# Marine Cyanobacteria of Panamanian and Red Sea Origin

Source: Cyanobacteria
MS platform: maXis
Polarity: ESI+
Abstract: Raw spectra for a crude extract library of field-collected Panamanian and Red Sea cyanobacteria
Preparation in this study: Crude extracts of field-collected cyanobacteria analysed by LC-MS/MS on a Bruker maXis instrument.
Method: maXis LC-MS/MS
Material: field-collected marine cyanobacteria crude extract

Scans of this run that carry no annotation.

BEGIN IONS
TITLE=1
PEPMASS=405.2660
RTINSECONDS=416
151.9268 3
185.0802 2
193.9622 3
271.1361 3
286.1569 3
293.1337 2
309.1134 3
359.1523 2
372.0191 3
403.2380 2
405.2628 100
END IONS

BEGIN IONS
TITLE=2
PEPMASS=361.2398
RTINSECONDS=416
154.0595 7
158.1083 5
175.0684 5
187.0681 5
230.1250 5
271.1230 8
277.2204 9
283.2066 5
359.1447 5
359.2177 25
361.2362 100
END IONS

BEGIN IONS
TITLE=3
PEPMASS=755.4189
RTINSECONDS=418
359.1914 2
361.2346 3
373.2348 3
388.2028 100
389.2042 29
390.2000 32
391.2021 7
391.2448 5
393.2422 2
415.2448 4
END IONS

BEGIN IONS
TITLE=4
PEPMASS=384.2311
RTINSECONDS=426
95.0504 32
133.9967 34
145.1034 37
157.1013 55
158.1093 31
175.1146 48
211.0919 67
228.1185 35
247.1194 34
248.1304 45
332.0710 32
333.1773 45
365.1783 32
366.2191 100
367.2255 48
368.2164 38
369.2208 32
382.2465 44
END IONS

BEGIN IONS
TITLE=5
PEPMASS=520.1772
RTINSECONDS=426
98.0608 20
107.0505 31
117.0540 7
148.1115 12
203.1138 7
204.1020 27
226.0844 11
226.1609 7
227.0786 6
229.1422 6
242.2010 8
264.1302 6
286.1032 32
287.1074 12
327.1932 6
351.1759 9
460.1625 9
520.1697 100
END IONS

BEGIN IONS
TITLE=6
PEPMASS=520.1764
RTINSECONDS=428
78.0945 7
98.0594 15
107.0476 17
125.0586 6
176.1045 5
204.1044 15
205.1036 5
226.0902 6
227.0844 5
264.1294 5
277.1734 5
286.1039 15
317.2123 5
388.1929 8
451.7065 5
460.1497 11
518.3359 5
520.1713 100
END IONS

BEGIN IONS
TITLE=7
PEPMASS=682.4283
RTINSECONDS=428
317.2126 4
318.2104 2
388.2021 100
389.2060 29
390.1988 35
391.2011 11
391.2492 3
END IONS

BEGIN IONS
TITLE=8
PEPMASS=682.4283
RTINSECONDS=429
317.2055 2
343.2156 3
388.2019 100
389.2057 27
389.2767 2
390.1984 34
391.2057 11
END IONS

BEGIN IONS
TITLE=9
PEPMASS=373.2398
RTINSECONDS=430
105.0669 78
149.0998 84
160.1202 70
171.1168 77
173.1328 89
196.0703 89
211.0873 89
243.0716 92
275.1985 81
277.2131 66
301.2480 100
302.6925 97
350.7067 98
351.1840 77
END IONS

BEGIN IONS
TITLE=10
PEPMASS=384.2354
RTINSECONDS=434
61.9485 22
77.9468 22
121.1055 26
147.1151 43
157.0985 38
175.1092 58
194.1281 23
211.0909 43
227.1135 24
228.1104 21
247.1316 35
301.1816 22
318.8778 22
337.1747 33
366.2206 100
367.2217 35
368.2132 24
384.2362 25
END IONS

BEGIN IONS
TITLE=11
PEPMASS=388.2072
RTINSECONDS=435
107.0851 12
143.1394 13
147.1157 10
149.0222 100
151.1065 10
157.1042 24
161.0940 14
167.0352 11
174.1214 12
175.1125 16
213.0798 17
230.1097 16
251.2027 12
349.1214 11
368.1613 12
368.2207 12
369.2188 16
386.1931 12
END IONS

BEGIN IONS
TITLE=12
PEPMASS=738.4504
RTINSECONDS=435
333.2054 3
341.2055 3
349.2479 3
350.1884 4
368.2204 4
370.1927 3
372.2256 6
373.2332 17
375.1766 3
375.2537 26
376.2473 11
377.2173 3
388.2007 100
389.2058 13
390.2004 16
391.2019 10
420.2272 5
END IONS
